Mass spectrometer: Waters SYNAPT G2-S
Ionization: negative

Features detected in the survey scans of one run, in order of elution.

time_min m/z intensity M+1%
5.94 243.123 1.7e3 -
6.02 541.264 2.2e5 25
6.02 609.250 2.1e4 31
6.02 439.159 1.9e4 23
6.02 413.216 7.0e3 -
6.02 677.237 4.6e3 -
6.02 507.147 2.8e3 -
6.02 407.191 2.2e3 -
6.02 563.245 1.9e3 -
6.02 461.142 1.8e3 -
6.02 427.159 1.7e3 -
6.02 344.116 1.7e3 -
6.08 453.175 4.8e3 -
6.08 445.206 4.1e3 26
6.08 183.102 2.2e3 -
6.08 271.155 1.7e3 -
6.16 387.201 1.3e4 -
6.16 411.201 8.0e3 23
6.16 477.233 7.0e3 -
6.16 431.225 4.0e3 -
6.16 499.214 2.4e3 -
6.16 399.163 1.4e3 -
6.16 403.161 1.1e3 -
6.16 361.150 1.1e3 -
6.22 540.251 1.1e5 -
6.22 462.175 2.3e4 -
6.22 201.113 1.0e4 -
6.22 431.191 9.3e3 20
6.22 577.225 6.4e3 -
6.22 179.108 5.6e3 -
6.22 223.096 4.4e3 -
6.22 497.237 3.3e3 -
6.22 383.152 3.1e3 -
6.22 447.222 2.8e3 -
6.22 261.075 2.8e3 -
6.22 269.138 2.6e3 -
6.22 431.227 2.2e3 -
6.22 245.080 1.5e3 -
6.22 246.075 1.5e3 -
6.22 477.212 1.0e3 -
